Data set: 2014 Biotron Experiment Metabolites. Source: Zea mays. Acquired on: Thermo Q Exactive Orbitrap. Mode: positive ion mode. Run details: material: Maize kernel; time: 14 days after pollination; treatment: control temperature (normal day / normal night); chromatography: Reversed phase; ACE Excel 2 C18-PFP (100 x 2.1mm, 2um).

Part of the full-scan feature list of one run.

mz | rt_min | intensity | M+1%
86.0437 | 0.04 | 4.6e5 | -
94.0433 | 0.04 | 2.3e5 | -
119.0608 | 0.04 | 2.2e5 | -
162.0796 | 0.04 | 8.2e5 | 7
179.0929 | 0.04 | 6.2e5 | -
135.0386 | 0.04 | 5.5e5 | -
106.0532 | 0.04 | 5.3e5 | -
94.0287 | 0.04 | 2.6e5 | -
161.0276 | 0.04 | 2.4e5 | -
149.0334 | 0.04 | 2.3e5 | -
135.1121 | 0.04 | 2.0e5 | -
151.0891 | 0.04 | 1.4e5 | -
200.0931 | 0.04 | 1.3e5 | -
96.0689 | 0.04 | 1.3e5 | -
177.1030 | 0.04 | 1.2e5 | -
188.1058 | 0.04 | 1.0e5 | -
202.1090 | 0.05 | 1.2e6 | 10
135.1218 | 0.05 | 4.7e5 | -
71.0375 | 0.05 | 4.6e5 | 5
137.0861 | 0.05 | 2.9e5 | -
94.0778 | 0.05 | 2.4e5 | -
109.0722 | 0.05 | 1.6e5 | -
148.0827 | 0.05 | 1.6e5 | -
123.0938 | 0.05 | 5.3e5 | -
97.0769 | 0.07 | 1.6e6 | -
166.1091 | 0.07 | 1.6e6 | -
113.0716 | 0.07 | 1.5e6 | -
108.0563 | 0.07 | 1.3e6 | -
140.0822 | 0.07 | 1.3e6 | -
138.0668 | 0.07 | 1.1e6 | -
124.0513 | 0.07 | 1.1e6 | -
121.0517 | 0.07 | 1.0e6 | -
122.0719 | 0.07 | 1.0e6 | -
96.0564 | 0.07 | 8.2e5 | -
115.0507 | 0.07 | 7.6e5 | -
123.0561 | 0.07 | 5.5e5 | -
152.0822 | 0.07 | 5.3e5 | -
122.0466 | 0.07 | 3.6e5 | -
99.0560 | 0.07 | 1.8e6 | -
105.0434 | 0.07 | 1.5e6 | -
88.0764 | 0.07 | 1.1e6 | -
163.9912 | 0.08 | 5.1e5 | -
113.0351 | 0.08 | 4.1e5 | -
139.9881 | 0.09 | 1.8e6 | -
90.0070 | 0.09 | 1.7e6 | -
259.8943 | 0.09 | 1.5e6 | -
107.5182 | 0.09 | 1.5e6 | -
153.9937 | 0.09 | 1.4e6 | -
286.8924 | 0.09 | 1.4e6 | -
140.9619 | 0.09 | 1.4e6 | -
228.0076 | 0.09 | 1.3e6 | -
97.9694 | 0.09 | 1.2e6 | -
155.9909 | 0.09 | 1.1e6 | -
140.9959 | 0.09 | 1.1e6 | -
201.9911 | 0.09 | 9.0e5 | -
137.9879 | 0.09 | 8.7e5 | -
155.9743 | 0.09 | 8.2e5 | -
122.9645 | 0.09 | 7.8e5 | -
188.9789 | 0.09 | 7.6e5 | -
183.9825 | 0.09 | 7.4e5 | -
185.9837 | 0.09 | 7.3e5 | -
113.0074 | 0.09 | 7.3e5 | -
89.4853 | 0.09 | 7.1e5 | -
142.9592 | 0.09 | 6.6e5 | -
199.0012 | 0.09 | 6.2e5 | -
89.4977 | 0.09 | 5.5e5 | -
89.5163 | 0.09 | 5.5e5 | -
100.0117 | 0.09 | 5.3e5 | -
158.9863 | 0.09 | 5.0e5 | -
142.9915 | 0.09 | 4.9e5 | -
91.0091 | 0.09 | 4.5e5 | -
96.9612 | 0.09 | 4.4e5 | -
145.9544 | 0.09 | 4.0e5 | -
118.0284 | 0.09 | 3.9e5 | -
120.0259 | 0.09 | 3.6e5 | -
73.0405 | 0.09 | 1.2e5 | -
234.9567 | 0.09 | 1.3e6 | -
195.9938 | 0.09 | 1.2e6 | -
276.8968 | 0.09 | 7.4e5 | -
138.4955 | 0.09 | 4.9e5 | -
172.9567 | 0.09 | 4.4e5 | -
163.4912 | 0.09 | 3.2e5 | -
175.4922 | 0.09 | 3.2e5 | -
123.0492 | 0.09 | 3.0e5 | -
299.9126 | 0.09 | 2.9e5 | -
105.5205 | 0.09 | 2.6e5 | -
267.9019 | 0.09 | 2.6e5 | -
151.0355 | 0.09 | 2.4e5 | -
163.9983 | 0.09 | 1.7e5 | -
149.9883 | 0.09 | 1.3e5 | -
130.9668 | 0.10 | 5.1e5 | -
282.9105 | 0.10 | 4.7e5 | -
172.9773 | 0.10 | 4.0e5 | -
173.0304 | 0.10 | 4.0e5 | -
167.9988 | 0.10 | 3.4e5 | -
116.5247 | 0.10 | 3.1e5 | -
124.0397 | 0.10 | 2.5e5 | -
156.9663 | 0.10 | 2.3e5 | -
164.9944 | 0.10 | 2.3e5 | -
80.0503 | 0.10 | 2.0e5 | -
